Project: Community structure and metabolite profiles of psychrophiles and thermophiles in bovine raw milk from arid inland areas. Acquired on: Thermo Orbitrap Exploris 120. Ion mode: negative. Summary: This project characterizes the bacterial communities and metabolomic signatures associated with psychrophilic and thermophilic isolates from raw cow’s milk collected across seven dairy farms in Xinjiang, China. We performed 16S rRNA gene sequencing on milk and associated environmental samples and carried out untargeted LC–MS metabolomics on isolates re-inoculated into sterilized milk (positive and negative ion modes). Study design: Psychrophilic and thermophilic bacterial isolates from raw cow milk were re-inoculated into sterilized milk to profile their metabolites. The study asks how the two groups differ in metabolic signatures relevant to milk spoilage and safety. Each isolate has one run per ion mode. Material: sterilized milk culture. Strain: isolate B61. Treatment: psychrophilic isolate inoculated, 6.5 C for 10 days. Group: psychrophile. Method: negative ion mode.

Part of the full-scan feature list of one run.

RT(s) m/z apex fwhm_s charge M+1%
390 739.5532 7.2e4 11 - -
390 182.9888 5.8e4 4 - -
390 294.8316 5.7e4 5 - -
390 745.6348 5.1e4 3 - -
391 925.1152 9.0e4 3 - -
391 674.3976 7.2e4 3 - -
391 283.2284 6.6e4 9 - -
391 423.1820 6.4e4 10 - -
391 669.0869 5.7e4 5 - -
391 873.4612 5.0e4 2 - -
391 631.3488 4.5e4 5 - -
391 569.3670 4.2e4 2 - -
391 740.5237 4.2e4 2 - -
391 509.3526 3.4e4 2 - -
391 892.1762 9.8e4 5 - -
391 107.3591 8.4e4 5 - -
391 921.1892 6.9e4 4 - -
391 165.0196 6.2e4 6 - -
391 648.4706 5.7e4 4 - -
391 639.2840 5.4e4 20 - -
391 816.5740 5.0e4 8 - -
391 975.1358 4.9e4 3 - -
391 813.3396 4.4e4 4 - -
391 614.1454 1.7e5 29 - -
391 953.1104 1.4e5 3 1 41
391 777.1680 1.2e5 4 1 47
391 111.0203 6.1e4 9 - -
391 651.0881 5.3e4 2 - -
391 327.2911 4.4e4 5 - -
392 661.4701 1.2e5 14 - -
392 426.2008 7.9e4 10 - -
392 848.5949 4.0e4 2 - -
392 773.0548 1.9e5 3 1 25
392 870.1744 1.5e5 4 1 38
392 843.1550 8.5e4 3 - -
392 499.4168 5.7e4 12 - -
392 775.5421 4.4e4 5 - -
392 406.3074 4.3e4 4 - -
392 576.1861 4.2e4 7 - -
392 497.3162 1.2e5 2 - -
392 657.1215 5.5e4 3 - -
392 733.3628 5.5e4 3 - -
392 311.2959 5.5e4 3 - -
392 674.5160 5.1e4 8 - -
392 121.9999 5.0e4 6 - -
392 861.5510 4.9e4 2 - -
392 138.0199 4.4e4 2 - -
392 907.1687 7.8e4 3 - -
392 238.9132 4.9e4 1 - -
393 323.1541 5.5e4 17 - -
393 303.2335 4.1e4 2 - -
393 527.3174 4.0e4 2 - -
393 934.1865 1.9e5 3 1 43
393 841.1804 1.3e5 3 - -
393 445.0857 9.1e4 2 - -
393 272.2317 6.3e4 4 - -
393 241.0393 6.2e4 2 - -
393 869.6517 5.5e4 1 - -
393 714.6271 5.2e4 3 - -
393 494.3611 1.8e5 2 - -
393 839.0623 1.0e5 2 - -
393 463.0962 9.5e4 3 - -
393 989.1261 6.7e4 2 - -
393 101.9122 6.2e4 2 - -
393 244.9858 5.7e4 15 - -
393 300.2633 5.3e4 2 - -
393 169.0146 5.0e4 3 - -
393 339.2003 4.7e4 3 - -
394 356.3257 7.7e4 13 - -
394 671.0834 6.4e4 3 - -
394 235.9857 1.7e5 2 - -
394 837.0670 1.3e5 2 - -
394 920.2087 7.3e4 3 - -
394 548.4001 6.1e4 1 - -
394 813.3387 5.5e4 9 - -
394 365.3431 4.7e4 2 - -
394 985.2002 4.6e4 2 - -
394 661.2768 4.3e4 2 - -
394 441.2043 1.7e5 2 - -
394 905.1933 1.6e5 4 1 27
394 998.1995 9.9e4 3 - -
394 339.2907 6.6e4 4 - -
394 109.0248 5.9e4 3 - -
394 529.1431 1.7e5 2 - -
394 564.3453 1.2e5 19 - -
394 531.4464 9.2e4 2 - -
394 515.3545 6.8e4 8 - -
394 938.2224 6.3e4 5 - -
394 822.1543 5.4e4 2 - -
394 159.9394 4.7e4 5 - -
394 137.0246 4.7e4 4 - -
394 620.4248 4.6e4 2 - -
394 533.1422 4.3e4 2 - -
395 471.1732 1.3e5 2 - -
395 525.1999 1.0e5 2 - -
395 971.1810 9.2e4 4 - -
395 405.0897 8.4e4 24 - -
395 735.5189 6.0e4 5 - -
395 137.8921 1.7e5 34 - -
395 901.0829 1.4e5 2 - -
